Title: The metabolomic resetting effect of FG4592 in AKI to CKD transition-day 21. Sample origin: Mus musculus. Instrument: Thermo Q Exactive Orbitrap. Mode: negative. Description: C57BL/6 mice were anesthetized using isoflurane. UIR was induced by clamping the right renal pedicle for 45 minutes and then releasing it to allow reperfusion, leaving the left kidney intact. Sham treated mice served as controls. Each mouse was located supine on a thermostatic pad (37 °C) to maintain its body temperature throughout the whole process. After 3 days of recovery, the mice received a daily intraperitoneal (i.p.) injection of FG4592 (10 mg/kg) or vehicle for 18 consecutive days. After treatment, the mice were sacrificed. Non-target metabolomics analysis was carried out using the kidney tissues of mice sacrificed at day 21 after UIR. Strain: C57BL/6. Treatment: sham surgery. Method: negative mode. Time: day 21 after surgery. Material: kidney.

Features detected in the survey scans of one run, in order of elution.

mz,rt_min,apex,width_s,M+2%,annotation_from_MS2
432.858,1.52,1.9e6,6,-,
364.870,1.52,1.8e6,6,-,
181.071,1.52,1.8e6,7,-,
568.833,1.52,1.3e6,6,-,
516.820,1.52,1.0e6,6,-,
367.106,1.52,9.8e5,4,-,
296.883,1.52,8.0e5,7,-,
584.808,1.52,7.6e5,6,-,
212.921,1.52,7.4e5,7,-,
206.103,1.52,7.0e5,6,-,C8H16NO5-
188.092,1.52,6.0e5,4,-,
282.907,1.52,4.9e5,6,-,
304.928,1.52,4.9e5,6,-,
229.059,1.52,4.8e5,7,-,
151.060,1.55,2.7e6,6,-,
162.076,1.55,2.0e6,6,-,C6H12NO4-
197.066,1.55,1.5e6,6,-,
209.066,1.55,8.9e5,6,-,C7H13O7-
207.051,1.55,4.9e5,13,-,C7H11O7-
139.983,1.57,6.0e6,6,-,
241.092,1.57,3.3e6,7,-,
103.039,1.57,2.2e6,69,-,C4H7O3-
149.044,1.57,2.1e6,7,-,
257.066,1.57,1.3e6,7,-,
266.089,1.57,1.2e6,9,-,C9H16NO8-
87.002,1.57,7.6e5,6,-,
220.082,1.57,6.8e5,11,-,C8H14NO6-
325.054,1.57,6.7e5,6,-,
337.095,1.57,6.6e5,6,-,
154.061,1.60,4.2e7,6,1,
173.104,1.60,1.5e7,8,-,C6H13N4O2-
89.023,1.60,9.3e6,8,-,
131.081,1.60,2.9e6,12,-,C5H11N2O2-
195.050,1.60,2.9e6,8,-,
222.049,1.60,2.4e6,6,-,
167.020,1.60,2.1e6,4,-,Uric acid; C5H4N4O3 [M-H]-
88.039,1.60,1.9e6,6,-,
249.079,1.60,1.3e6,5,-,
166.017,1.60,1.2e6,5,-,
122.023,1.60,5.4e5,96,-,C6H4NO2-
331.114,1.60,5.3e5,5,-,
310.115,1.60,5.1e5,5,-,
116.034,1.60,5.1e5,9,-,
279.090,1.60,4.9e5,4,-,
114.055,1.62,2.7e6,6,-,
160.060,1.62,2.3e6,6,-,
375.153,1.62,2.2e6,6,-,
307.085,1.62,1.2e6,11,51,
188.056,1.62,7.2e5,6,-,
188.103,1.62,5.7e5,5,-,
217.083,1.62,5.1e5,5,-,C8H13N2O5-
225.099,1.62,4.9e5,5,-,
130.050,1.65,2.8e6,6,-,
256.060,1.65,1.7e6,6,-,
351.142,1.65,7.9e5,6,-,
187.108,1.65,6.4e5,6,-,
258.057,1.65,5.4e5,6,-,
192.033,1.65,5.2e5,6,-,
148.006,1.67,5.9e6,6,-,
369.098,1.67,2.1e6,6,-,
387.115,1.67,1.3e6,8,-,
203.103,1.67,8.6e5,6,-,C8H15N2O4-
171.077,1.67,5.2e5,6,-,
174.076,1.70,1.2e6,6,-,
145.049,1.73,7.0e6,6,-,
194.103,1.73,6.0e6,8,-,C7H16NO5-
173.092,1.73,4.0e6,6,-,
168.077,1.73,3.1e6,6,-,C7H10N3O2-
125.017,1.75,5.5e6,5,-,C5H5N2S-
228.081,1.75,2.6e6,5,-,
172.061,1.75,4.9e5,6,-,
346.057,1.78,1.7e6,8,-,C10H13N5O7P-
139.050,1.78,1.5e6,6,-,C6H7N2O2-
162.022,1.78,6.2e5,6,-,
193.035,1.78,5.9e5,8,-,
116.070,1.80,7.8e6,6,-,
89.023,1.80,7.0e6,8,-,
239.115,1.80,4.7e6,5,-,
247.130,1.80,2.9e6,6,-,
187.108,1.80,2.4e6,6,-,
184.061,1.80,2.4e6,6,-,C8H10NO4-
160.061,1.80,1.3e6,6,-,
142.997,1.80,8.0e5,6,-,
173.008,1.80,7.4e5,6,-,
208.072,1.80,7.1e5,5,-,C9H10N3O3-
201.088,1.80,5.5e5,6,-,C8H13N2O4-
249.092,1.80,4.9e5,6,-,
132.011,1.83,3.3e6,6,-,
165.040,1.88,3.0e6,32,2,
128.034,1.91,3.4e6,168,-,C5H6NO3-
187.108,1.95,8.3e5,4,-,
89.023,1.98,5.6e6,3,-,
201.135,1.98,1.2e6,7,-,C8H17N4O2-
242.997,2.01,8.5e5,3,4,
89.023,2.03,5.2e6,13,-,
283.069,2.03,1.5e6,2,-,
134.893,2.03,1.3e6,15,-,
144.065,2.07,4.2e6,4,-,
476.094,2.07,4.1e6,4,-,
306.120,2.07,2.9e6,4,-,
286.003,2.07,2.6e6,4,-,C10H8NO7S-
248.114,2.07,2.0e6,4,-,C10H18NO6-
188.092,2.07,1.8e6,4,-,C8H14NO4-
273.008,2.07,1.6e6,4,-,C10H9O7S-
278.125,2.07,1.1e6,4,-,C11H20NO7-
187.097,2.07,9.8e5,4,-,
302.136,2.07,9.4e5,4,-,
142.050,2.07,9.3e5,6,-,
269.126,2.07,9.2e5,4,-,C11H17N4O4-
117.054,2.07,8.1e5,6,-,
146.081,2.07,8.0e5,4,-,
238.021,2.07,7.7e5,4,-,
380.063,2.07,7.2e5,4,-,
174.076,2.07,5.2e5,4,-,
244.119,2.07,5.0e5,4,-,
245.114,2.07,4.8e5,4,-,
135.030,2.08,1.4e8,4,-,
151.025,2.08,7.8e7,4,-,
218.103,2.08,6.7e7,4,-,C9H16NO5-
111.019,2.08,2.5e7,5,-,
180.066,2.08,2.2e7,4,-,
243.062,2.08,2.2e7,5,1,
148.043,2.08,1.8e7,4,5,
289.068,2.08,5.7e6,5,-,
245.013,2.08,3.1e6,4,-,
280.087,2.08,1.4e6,4,-,
259.130,2.08,1.1e6,5,-,
250.952,2.08,9.2e5,5,-,
395.096,2.08,9.0e5,4,-,
318.029,2.08,7.5e5,5,-,
215.103,2.08,7.3e5,4,-,
254.080,2.08,5.0e5,5,-,
200.056,2.08,4.8e5,5,-,
279.040,2.11,6.6e6,5,32,
369.099,2.11,3.5e6,5,-,
306.059,2.11,1.6e6,5,-,
130.086,2.13,2.0e7,6,-,
116.927,2.13,1.6e6,177,-,
146.027,2.13,6.2e5,6,-,
103.039,2.16,1.8e6,42,-,C4H7O3-
134.893,2.16,1.4e6,98,-,
176.038,2.16,6.3e5,5,-,
112.984,2.17,5.1e5,62,-,
89.023,2.25,4.6e6,9,-,
158.978,2.26,4.8e5,10,-,
89.023,2.39,4.2e6,2,-,
89.023,2.40,4.0e6,2,-,
194.905,2.45,4.5e6,59,-,
89.023,2.45,3.8e6,2,-,
195.905,2.45,8.0e5,57,-,
272.884,2.45,7.7e5,53,-,
122.023,2.46,4.8e5,12,-,
89.023,2.48,3.9e6,2,-,
89.023,2.49,3.4e6,1,-,
89.023,2.51,3.3e6,2,-,
89.023,2.69,3.5e6,11,-,
111.019,2.73,2.3e6,7,-,
89.023,2.82,3.0e6,2,-,
89.023,2.83,3.4e6,2,-,
103.039,2.83,1.9e6,5,-,
89.023,2.85,2.9e6,1,-,
89.023,2.96,3.3e6,3,-,
122.023,2.96,4.8e5,6,-,
180.066,3.03,5.6e6,3,-,
144.066,3.08,5.4e5,5,-,
250.952,3.11,5.4e5,6,-,
151.025,3.12,1.9e7,5,1,
103.039,3.13,1.9e6,18,-,C4H7O3-
218.103,3.14,6.6e6,4,1,
130.086,3.14,5.8e6,6,1,
89.023,3.14,3.2e6,10,-,
111.019,3.14,8.0e5,10,-,
135.030,3.16,2.9e7,4,-,
234.957,3.16,8.0e5,4,-,
89.023,3.20,2.7e6,2,-,
272.884,3.22,5.6e5,23,-,
174.955,3.23,7.4e5,86,-,
103.039,3.25,1.8e6,18,-,C4H7O3-
158.978,3.25,1.2e6,68,-,
89.023,3.32,2.9e6,6,-,
89.023,3.36,2.7e6,4,-,
267.074,3.49,5.4e6,18,1,
158.978,3.54,1.1e6,3,-,
89.023,3.58,2.9e6,5,-,
111.019,3.58,7.9e5,21,-,
87.007,3.58,4.7e5,124,-,C3H3O3-
279.040,3.61,4.7e6,5,32,
306.059,3.61,1.3e6,5,2,
243.062,3.62,4.6e6,5,1,
289.069,3.62,1.3e6,5,2,
89.023,3.68,2.5e6,3,-,
158.978,3.69,1.1e6,92,-,
272.884,3.78,6.0e5,69,-,
89.023,3.78,2.5e6,3,-,
111.019,3.88,7.5e5,3,-,
111.019,3.94,6.7e5,2,-,
89.023,3.95,2.7e6,5,-,
111.019,3.95,6.9e5,2,-,
89.023,4.05,2.4e6,7,-,
111.019,4.14,6.8e5,14,-,
89.023,4.17,2.3e6,3,-,
89.023,4.22,2.6e6,3,-,
111.019,4.24,6.9e5,3,-,
111.019,4.26,6.7e5,1,-,
111.019,4.29,6.5e5,2,-,
89.023,4.30,2.3e6,3,-,
111.019,4.33,6.8e5,2,-,
89.023,4.36,2.5e6,4,-,
111.019,4.36,7.0e5,3,-,
89.023,4.38,2.4e6,2,-,
111.019,4.39,6.6e5,1,-,
89.023,4.41,2.4e6,3,-,
111.019,4.48,7.0e5,5,-,
111.019,4.51,6.4e5,5,-,
89.023,4.58,2.3e6,1,-,
89.023,4.60,2.3e6,3,-,
111.019,4.69,6.7e5,14,-,
89.023,4.71,2.4e6,7,-,
103.039,4.71,1.9e6,7,-,
111.019,4.82,6.3e5,2,-,
369.099,4.84,6.5e5,4,4,
89.023,4.85,2.4e6,3,-,
111.019,4.86,6.7e5,8,-,
103.039,4.89,1.8e6,3,-,C4H7O3-
89.023,4.95,2.2e6,2,-,
89.023,4.99,2.3e6,2,-,
89.023,5.00,2.4e6,2,-,
103.039,5.00,1.9e6,2,-,
111.019,5.03,6.8e5,5,-,
134.046,5.08,6.5e5,35,-,
220.918,5.09,7.5e5,6,92,
111.019,5.09,6.6e5,4,-,
267.074,5.10,1.4e7,4,1,
89.023,5.12,2.3e6,6,-,
118.903,5.13,1.6e6,3,-,
162.893,5.13,1.2e6,3,-,
160.896,5.13,1.2e6,3,-,
111.019,5.13,7.3e5,2,-,
156.066,5.13,4.9e5,4,-,
156.066,5.15,5.5e5,3,-,
282.085,5.18,9.7e5,3,-,
158.978,5.19,7.1e5,41,-,
164.890,5.19,5.7e5,4,-,
174.955,5.22,9.5e5,133,-,
164.890,5.22,6.5e5,2,-,
158.081,5.23,1.1e6,24,-,
111.019,5.23,7.0e5,5,-,
89.023,5.24,2.4e6,5,-,
128.034,5.25,1.8e6,13,-,
164.890,5.27,7.5e5,3,-,
160.896,5.29,2.3e6,10,103,
283.069,5.29,1.3e6,6,-,
111.019,5.29,7.1e5,3,-,
116.906,5.34,3.2e6,15,98,
162.893,5.34,2.4e6,5,33,
160.896,5.34,2.4e6,5,-,
120.900,5.34,1.1e6,15,-,
172.957,5.34,5.9e5,16,-,
122.023,5.34,4.8e5,6,-,
164.071,5.39,1.1e7,5,-,C9H10NO2-
111.019,5.41,7.6e5,9,-,
122.023,5.42,5.2e5,6,-,
164.071,5.44,1.7e7,2,-,
89.023,5.44,2.4e6,11,-,
103.039,5.45,2.1e6,35,-,C4H7O3-
164.071,5.45,2.2e7,3,-,
165.040,5.45,8.4e5,9,-,
147.044,5.45,6.3e5,4,-,
337.070,5.45,6.1e5,9,-,
220.065,5.46,1.6e6,4,5,
283.069,5.49,3.4e6,4,-,
158.081,5.49,9.6e5,8,-,
111.019,5.49,7.1e5,5,-,
347.099,5.52,5.7e5,4,-,
89.023,5.66,2.3e6,5,-,
128.034,5.66,1.9e6,37,-,C5H6NO3-
111.019,5.66,7.1e5,10,-,
129.054,5.70,7.3e5,7,-,
89.023,5.73,2.1e6,3,-,
277.060,5.75,6.7e5,6,36,
134.060,5.76,5.1e5,3,-,
178.050,5.79,1.2e7,6,1,
134.060,5.79,5.7e5,3,-,
111.019,5.79,7.5e5,7,-,
312.096,5.81,2.7e6,6,1,
89.023,5.81,2.3e6,2,-,
302.067,5.81,1.1e6,6,30,
134.046,5.81,9.3e5,9,-,
158.978,5.81,5.2e5,3,-,
296.115,5.83,9.3e5,5,2,C14H18NO6-
164.071,5.84,8.7e5,17,-,
182.045,5.84,1.3e6,6,-,
111.019,5.86,7.7e5,6,-,
89.023,5.89,2.4e6,5,-,
322.950,5.91,8.6e6,6,95,
89.023,5.92,2.4e6,2,-,
326.944,5.92,2.7e6,6,9,
648.906,5.92,1.3e6,5,78,
646.909,5.92,6.7e5,5,-,
130.086,5.93,1.3e6,14,-,
286.974,5.93,6.1e5,6,58,
128.034,5.94,1.8e6,2,-,C5H6NO3-
610.610,5.97,8.0e5,4,-,
188.035,6.00,4.9e5,4,-,C10H6NO3-
174.955,6.00,7.1e5,5,-,
89.023,6.04,2.3e6,6,-,
111.019,6.04,8.1e5,20,-,
89.023,6.07,2.1e6,3,-,
784.153,6.07,1.9e6,4,8,
112.984,6.13,4.8e5,54,-,
89.023,6.13,2.2e6,7,-,
188.986,6.14,2.4e6,6,5,
158.978,6.16,4.7e5,123,-,
319.140,6.20,4.8e5,4,-,C14H23O8-
89.023,6.23,2.2e6,2,-,
89.023,6.26,2.3e6,7,-,
203.082,6.27,1.2e7,4,1,
165.040,6.27,9.4e5,6,-,
202.108,6.30,4.0e6,4,1,
192.066,6.32,7.1e6,5,1,
134.894,6.32,4.8e5,3,-,
89.023,6.38,2.1e6,3,-,
111.019,6.42,8.0e5,12,-,
198.032,6.43,2.7e7,4,32,C9H9ClNO2-
103.039,6.43,2.2e6,81,-,C4H7O3-
122.023,6.43,5.1e5,38,-,C6H4NO2-
135.030,6.47,1.4e6,252,-,C5H3N4O-
206.082,6.48,8.0e5,5,-,N-acetylphenylalanine; C11H13NO3 [M-H]-
89.023,6.53,1.9e6,2,-,
455.099,6.55,5.5e5,5,4,flavin mononucleotide; C17H21N4O9P [M-H]-
172.991,6.56,7.9e6,5,5,
89.023,6.56,2.3e6,3,-,
111.019,6.56,9.1e5,8,-,
89.023,6.60,2.2e6,4,-,
89.023,6.70,2.2e6,5,-,
236.093,6.80,1.6e6,4,-,C12H14NO4-
404.193,6.81,5.8e5,4,-,
232.918,6.83,1.4e6,6,94,
172.097,6.84,6.7e5,5,-,
231.077,6.86,9.1e5,4,-,
111.019,6.94,9.0e5,22,-,
122.023,6.97,4.9e5,81,-,C6H4NO2-
89.023,6.99,2.0e6,1,-,
111.019,7.04,9.1e5,12,-,
103.039,7.04,2.1e6,24,-,C4H7O3-
212.002,7.05,3.6e6,5,4,
89.023,7.05,2.3e6,5,-,
89.023,7.11,2.3e6,4,-,
215.002,7.13,5.4e5,4,6,
111.019,7.18,9.0e5,7,-,
89.023,7.23,2.2e6,9,-,
240.043,7.25,1.2e6,4,31,C11H11ClNO3-
111.019,7.31,9.4e5,5,-,
89.023,7.36,2.2e6,8,-,
342.088,7.37,7.6e5,3,4,
242.908,7.48,7.4e5,3,-,
199.996,7.48,5.6e5,3,-,
240.911,7.48,5.3e5,4,-,
204.066,7.50,6.8e6,5,-,
89.023,7.50,2.3e6,11,-,
111.019,7.53,9.5e5,17,-,
411.109,7.57,6.6e5,4,31,
421.138,7.58,1.0e6,4,4,C18H21N4O8-
89.023,7.62,2.1e6,8,-,
172.040,7.63,8.6e5,3,-,
89.023,7.82,2.2e6,11,-,
149.993,7.83,7.0e5,21,-,
354.977,7.86,2.9e6,4,94,
346.945,7.86,2.8e6,4,47,
344.948,7.86,2.3e6,4,-,
371.967,7.86,9.0e5,4,105,
358.971,7.86,7.9e5,4,10,
187.006,7.88,7.3e5,6,5,C7H7O4S-
149.993,7.89,9.6e5,3,-,
89.023,7.94,2.0e6,13,-,
149.993,7.97,1.4e6,5,-,
164.071,8.02,4.8e5,74,-,
228.871,8.02,7.1e5,6,-,
226.874,8.03,7.7e5,6,-,
149.993,8.04,2.0e6,4,-,
149.993,8.08,2.1e6,2,-,
149.993,8.11,2.3e6,2,-,
89.023,8.14,1.8e6,2,-,
198.113,8.15,7.2e5,8,-,
89.023,8.16,1.8e6,2,-,
111.019,8.18,1.0e6,34,-,
149.993,8.21,2.6e6,6,-,
89.023,8.26,1.9e6,5,-,
149.993,8.27,2.8e6,4,-,
149.993,8.32,2.9e6,3,-,
122.023,8.32,5.1e5,47,-,C6H4NO2-
89.023,8.33,1.9e6,3,-,
149.993,8.35,2.7e6,2,-,
149.993,8.38,2.7e6,2,-,
121.028,8.39,1.0e6,5,-,
89.023,8.43,2.0e6,8,-,
149.993,8.44,2.8e6,4,-,
89.023,8.47,2.0e6,3,-,
149.993,8.47,3.0e6,4,-,
333.008,8.53,9.3e5,4,4,
